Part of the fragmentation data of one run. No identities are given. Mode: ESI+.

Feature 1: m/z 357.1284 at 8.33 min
97.066,707 101.099,476 107.089,512 109.110,732 119.089,647 127.118,732 131.088,524 138.136,622
149.096,476 151.049,647 157.098,586 158.019,537 171.116,549 171.135,476 186.137,695 206.122,549
210.026,598 215.182,549 220.938,598 221.127,488 229.198,768 239.194,463 245.224,463 263.242,1000
269.138,500 269.225,927 293.222,476 298.112,512 304.905,537 307.262,500 309.145,524 309.277,695
317.173,549 337.278,476 353.190,488 355.200,891

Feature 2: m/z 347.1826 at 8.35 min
91.059,119 109.107,114 111.124,130 121.100,144 125.065,157 129.859,114 132.093,137 137.141,152
139.081,139 139.110,105 145.102,166 147.117,224 152.987,126 169.098,132 171.117,112 179.175,110
188.160,137 189.162,139 219.141,121 219.170,110 229.014,110 229.143,114 262.230,121 285.223,285
297.234,110 301.227,123 303.232,693 304.239,218 305.191,121 323.177,119 327.230,110 331.265,271
345.154,175 345.239,1000 345.273,157 347.181,110

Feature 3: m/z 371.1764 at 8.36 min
91.031,137 97.098,175 105.075,171 111.042,168 111.084,130 117.068,137 123.119,133 133.069,149
142.965,156 149.093,143 154.053,149 169.098,152 174.108,159 175.115,137 175.147,149 177.167,130
182.106,127 183.144,149 185.096,127 208.122,124 211.150,124 215.113,140 215.179,140 223.147,162
227.178,127 231.139,159 249.179,130 253.159,175 259.207,156 280.239,140 286.226,152 291.189,133
309.214,171 327.226,416 349.223,184 369.244,1000

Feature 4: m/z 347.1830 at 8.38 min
105.070,88 107.054,68 109.120,69 131.088,166 137.060,64 143.071,148 149.095,96 151.074,69
151.102,67 163.079,65 163.155,68 173.132,94 177.091,116 179.154,63 183.140,85 184.144,69
187.157,65 189.165,213 190.132,69 190.168,93 195.117,63 212.072,65 229.179,77 263.163,344
273.220,115 279.233,114 301.213,172 303.230,1000 304.232,161 305.242,73 321.190,65 325.283,76
329.248,67 331.263,84 345.160,134 345.241,762

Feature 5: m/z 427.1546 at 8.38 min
109.100,394 119.091,452 137.130,346 143.072,577 145.104,452 167.103,568 177.116,452 183.071,404
201.127,375 211.930,394 213.114,375 220.122,596 225.047,510 226.954,770 239.092,510 249.118,414
257.108,471 257.166,394 260.174,346 266.165,394 269.121,356 279.163,443 288.915,375 311.296,1000
331.143,394 341.158,414 347.253,375 357.198,779 376.288,443 406.725,356 424.267,692 424.783,519
425.219,510 425.263,404 425.294,443 425.326,385

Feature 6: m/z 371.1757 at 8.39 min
245.086,41 327.228,65 369.240,1000

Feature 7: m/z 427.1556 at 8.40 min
137.099,400 143.074,348 154.012,341 185.136,326 199.067,467 199.132,422 200.113,430 217.162,422
226.952,467 230.189,319 239.055,348 259.209,326 263.238,319 285.100,1000 292.841,326 294.201,356
304.116,319 304.246,407 309.274,333 311.191,385 312.234,348 313.142,363 315.122,682 327.148,326
349.231,319 362.922,326 372.227,407 381.194,333 392.225,326 408.335,370 417.238,363 424.180,415
424.275,534 424.779,430 425.236,326 425.263,348

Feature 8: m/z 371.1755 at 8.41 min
309.225,49 369.240,1000

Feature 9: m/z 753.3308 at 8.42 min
109.100,84 134.027,87 179.104,157 191.074,87 204.108,112 213.134,85 216.942,82 245.121,110
247.140,80 249.115,89 251.045,129 259.132,149 273.030,171 278.272,80 295.968,85 297.175,80
309.225,80 318.159,100 329.842,82 351.232,105 365.266,1000 366.270,152 383.276,114 399.267,82
413.181,530 413.266,542 414.187,124 414.271,87 427.249,102 430.915,90 479.056,94 589.356,84
736.524,80 749.534,199 749.667,84 751.486,127

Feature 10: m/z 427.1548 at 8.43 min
89.059,260 119.085,224 123.116,224 140.959,215 149.133,470 161.139,215 179.140,237 181.087,224
185.145,288 209.018,256 226.949,443 230.199,251 233.155,242 235.140,215 257.105,224 259.219,210
268.172,237 275.109,242 285.099,1000 288.919,210 303.115,251 311.114,210 315.117,274 320.802,210
329.192,215 347.250,356 369.874,283 388.259,224 395.175,215 395.733,251 399.284,233 409.221,502
420.215,228 424.763,237 425.218,247 425.289,598

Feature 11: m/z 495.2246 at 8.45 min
122.944,59 174.100,53 194.126,123 197.083,53 211.025,64 211.167,61 217.156,53 222.159,86
234.162,79 235.131,1000 236.139,107 242.282,53 243.032,62 261.161,59 263.163,330 264.168,111
275.109,53 277.178,102 292.236,64 319.224,676 320.226,161 321.241,101 323.169,55 323.218,72
324.220,80 336.763,55 346.250,52 351.249,165 352.254,65 357.208,59 425.288,52 441.275,70
449.214,61 449.325,110 450.321,72 493.321,55

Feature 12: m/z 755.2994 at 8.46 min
145.107,133 164.077,110 167.075,102 167.106,112 205.169,98 218.131,91 235.128,587 245.116,158
263.157,131 264.924,89 273.031,197 275.158,182 315.130,95 327.181,104 345.255,182 347.252,193
347.336,141 365.266,1000 366.266,224 382.276,93 411.255,95 413.181,357 413.268,529 414.199,96
414.268,172 414.350,100 417.231,100 427.245,384 428.246,253 434.252,95 438.346,95 441.259,104
600.579,118 631.489,135 751.523,102 753.487,162

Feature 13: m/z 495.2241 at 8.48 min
123.043,65 152.084,75 167.070,48 171.104,45 173.079,50 187.794,40 193.122,66 194.126,42
209.119,64 222.161,130 226.950,40 235.131,1000 236.135,152 263.162,68 282.198,48 296.059,40
319.224,266 320.229,106 321.239,80 322.237,57 323.219,178 324.221,61 333.217,76 351.251,160
352.259,80 353.257,40 427.253,41 449.326,66 477.345,40 493.326,55

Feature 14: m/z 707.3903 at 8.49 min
95.081,55 125.096,54 133.097,56 146.082,56 151.040,65 165.127,68 171.125,56 186.920,50
206.132,63 207.173,51 223.139,59 226.956,85 228.954,54 235.131,1000 236.133,221 263.159,55
264.164,54 275.060,56 277.030,51 292.866,54 319.224,148 347.257,230 348.257,62 362.166,60
365.213,54 365.267,975 366.270,263 367.271,55 371.256,188 372.260,50 381.122,60 383.256,77
385.234,115 387.281,54 534.402,54 538.527,61

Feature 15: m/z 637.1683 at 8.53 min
137.059,215 149.131,198 158.967,202 159.119,223 163.022,288 167.074,189 169.073,232 173.131,189
181.029,198 191.104,193 193.081,232 217.120,292 226.954,219 239.046,210 245.066,198 335.211,189
337.026,1000 338.026,270 345.238,198 359.231,210 367.259,189 371.228,206 393.084,867 394.090,322
469.111,296 525.182,593 526.182,520 529.346,202 569.313,236 581.238,566 582.250,257 583.239,198
583.273,236 599.398,202 606.910,198 607.385,206

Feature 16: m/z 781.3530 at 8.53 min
113.058,182 119.047,186 121.024,186 145.110,190 159.130,208 161.064,197 161.089,190 177.089,223
226.950,219 235.065,193 243.134,491 245.154,327 249.164,175 252.135,175 255.183,234 265.159,201
269.156,197 311.199,320 325.213,193 329.252,342 347.261,294 348.250,294 381.276,357 399.209,227
409.296,190 411.246,305 435.296,242 454.259,190 455.282,279 461.908,193 495.323,175 549.400,223
567.387,175 698.487,175 761.484,190 779.506,1000

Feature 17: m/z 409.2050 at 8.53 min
54.012,103 123.044,98 156.132,77 163.121,77 189.134,74 198.998,76 200.114,77 209.042,72
221.117,81 227.182,74 235.132,1000 236.133,128 237.148,72 238.155,86 241.024,104 250.198,94
251.050,96 251.219,81 263.165,761 264.167,143 265.157,76 273.028,79 279.188,93 281.136,86
291.193,153 292.901,72 305.140,81 309.206,77 319.227,168 320.230,72 321.238,94 328.119,74
351.230,133 365.260,77 371.213,77 391.157,101

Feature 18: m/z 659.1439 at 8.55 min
119.084,98 136.110,109 158.952,107 162.101,92 184.070,115 200.042,126 216.926,100 226.948,104
232.149,115 235.132,92 236.147,102 237.126,94 264.142,94 264.958,107 265.129,100 279.045,115
319.227,179 321.235,113 322.242,96 332.949,102 333.214,98 333.279,96 337.239,147 338.275,109
347.256,1000 347.308,126 348.260,243 365.157,119 393.293,109 419.333,113 522.811,104 524.826,94
596.081,102 640.304,107 645.445,134 649.461,117

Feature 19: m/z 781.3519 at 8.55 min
133.106,348 140.040,297 175.071,297 177.088,613 191.112,374 205.116,342 226.952,465 243.137,329
243.195,348 275.186,297 281.140,297 297.204,290 311.202,387 315.191,394 373.267,329 379.265,297
392.086,316 395.243,297 415.175,290 432.258,297 435.286,394 448.295,394 449.172,303 452.332,297
459.308,297 471.205,290 533.424,297 549.304,310 567.354,297 595.394,316 679.481,316 711.479,342
725.062,368 732.491,484 778.480,374 779.505,1000

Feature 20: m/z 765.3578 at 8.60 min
173.092,193 190.129,201 243.130,178 315.147,171 316.121,182 327.222,182 347.257,840 348.257,732
357.209,190 371.251,383 375.252,316 376.252,197 395.257,201 399.215,312 400.294,268 410.268,193
413.263,316 415.279,294 423.247,175 423.296,178 427.198,175 427.243,268 430.910,294 439.287,234
441.150,201 441.258,253 443.270,238 446.265,182 479.312,190 495.311,178 565.352,193 566.905,171
639.490,260 729.473,171 761.498,212 763.507,1000

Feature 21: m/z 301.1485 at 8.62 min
56.044,629 105.071,423 113.105,495 119.086,588 143.111,474 145.096,423 155.107,454 159.120,505
165.125,536 170.039,371 177.878,413 185.902,423 213.764,402 221.138,423 223.133,413 229.024,505
235.099,495 242.070,495 244.058,443 251.153,598 253.204,443 254.215,433 254.269,485 257.874,650
258.241,495 263.099,392 281.197,443 283.213,371 297.112,557 298.207,402 298.283,392 298.348,485
299.113,433 299.162,454 299.246,1000

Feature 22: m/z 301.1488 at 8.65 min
107.983,831 115.053,620 131.069,747 133.088,648 140.156,690 147.083,887 147.138,662 155.105,620
159.118,648 161.136,648 162.098,634 163.007,718 163.093,648 168.102,690 186.013,747 187.052,662
197.097,662 199.167,648 208.105,747 215.058,817 223.142,662 245.104,564 251.199,564 257.194,634
257.254,620 267.211,789 268.174,690 276.879,592 277.933,803 279.195,648 283.172,648 285.227,958
298.115,676 299.172,1000 299.197,986 299.245,662

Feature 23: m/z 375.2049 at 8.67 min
46.936,617 107.051,704 109.105,580 116.061,580 133.097,555 135.116,889 139.110,950 147.112,913
148.125,580 157.099,531 159.119,679 161.127,580 163.081,555 165.816,543 169.122,531 191.149,630
197.081,778 199.108,852 200.118,568 221.034,543 229.194,543 230.213,543 231.080,642 235.176,580
266.909,642 283.243,555 305.217,555 309.219,531 323.211,543 329.250,765 331.242,543 339.283,543
355.268,568 356.234,555 357.281,1000 373.268,617

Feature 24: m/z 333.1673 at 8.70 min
121.106,447 123.117,371 135.065,477 136.073,401 137.133,348 138.144,341 145.101,386 153.056,394
159.124,379 160.131,333 167.038,417 185.049,447 192.115,348 203.180,356 243.217,348 250.905,341
253.224,333 253.255,364 265.964,492 271.250,417 277.290,348 285.227,568 285.286,348 288.167,386
288.897,545 289.137,364 289.259,371 293.249,341 293.277,379 313.698,394 317.208,348 328.163,379
331.200,356 331.248,417 331.274,1000

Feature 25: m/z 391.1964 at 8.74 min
105.030,58 107.861,67 133.092,69 149.025,98 163.118,61 166.167,62 175.107,97 175.129,66
193.124,70 222.161,98 237.154,74 243.089,60 247.189,61 250.148,59 251.162,136 261.178,91
262.190,524 263.157,139 263.196,90 265.172,59 279.158,69 285.161,68 289.191,111 302.193,77
303.194,1000 304.197,106 313.212,62 349.206,75 351.316,67 357.276,59 362.190,65 373.271,318
374.283,151 375.279,74 388.252,78 389.267,70

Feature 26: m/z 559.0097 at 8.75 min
132.987,557 143.032,415 145.101,462 173.021,434 208.040,425 223.065,415 225.055,415 225.108,462
263.170,443 267.998,623 268.997,689 277.111,500 283.048,453 285.006,462 286.150,425 298.083,500
299.056,830 300.079,425 301.061,519 301.209,886 320.202,425 356.077,443 371.105,736 371.255,528
372.102,698 373.102,1000 375.095,575 424.319,481 429.310,472 433.198,538 456.264,500 491.130,500
493.147,434 543.342,443 552.986,425 556.349,651

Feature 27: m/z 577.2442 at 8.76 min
136.075,74 178.096,87 179.040,89 215.093,74 221.129,78 232.109,77 235.130,144 243.167,84
249.173,77 256.132,72 263.163,1000 263.816,72 264.167,155 265.139,100 276.125,68 277.173,95
279.122,261 280.129,109 287.917,69 301.149,68 301.210,173 320.243,74 346.239,78 359.217,71
359.257,83 365.264,87 377.266,124 425.340,77 439.967,69 461.327,75 531.363,106 535.251,74
569.845,84 574.356,75 575.105,371 575.396,83

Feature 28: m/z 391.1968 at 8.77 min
119.088,112 149.026,101 152.089,91 165.137,97 173.071,124 175.113,103 176.118,101 192.084,91
209.112,93 215.139,93 221.120,122 251.161,91 262.189,205 263.163,637 264.165,164 264.194,99
277.178,118 280.200,122 289.169,89 290.187,95 291.196,132 303.191,1000 303.259,97 304.194,168
304.244,91 305.198,116 315.781,89 321.271,112 347.282,93 353.170,140 357.250,101 371.217,122
373.270,252 389.204,95 389.249,170 391.200,108

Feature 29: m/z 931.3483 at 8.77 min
109.067,460 134.100,468 191.071,442 197.094,450 211.116,460 214.064,514 229.123,468 241.124,496
265.133,468 295.127,865 311.159,676 318.943,450 325.142,450 329.180,504 330.179,450 337.185,550
339.201,460 395.185,658 397.199,595 398.241,766 423.256,496 436.223,450 441.316,468 451.245,460
455.261,450 463.241,568 507.335,595 536.328,649 631.358,576 677.501,468 892.805,468 899.527,468
927.520,622 927.605,514 928.585,775 929.552,1000

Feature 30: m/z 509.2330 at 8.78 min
63.993,101 125.070,82 151.079,92 162.088,77 166.096,91 208.140,127 209.149,92 221.157,87
232.188,94 235.130,1000 236.136,127 237.151,84 263.164,277 264.168,135 281.153,86 291.184,84
301.216,94 311.218,92 319.224,373 320.231,332 321.237,154 327.194,134 365.263,197 369.226,98
391.216,89 393.234,91 433.217,84 441.780,94 453.306,87 461.322,111 463.334,183 464.339,122
464.388,89 469.341,89 473.359,81 507.329,305

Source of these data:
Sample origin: Cyanobacteria
Instrument: maXis
Preparation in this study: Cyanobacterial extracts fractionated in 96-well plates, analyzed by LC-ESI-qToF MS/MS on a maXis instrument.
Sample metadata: method: LC-ESI-qToF MS/MS, maXis
Title: Cyanobacteria
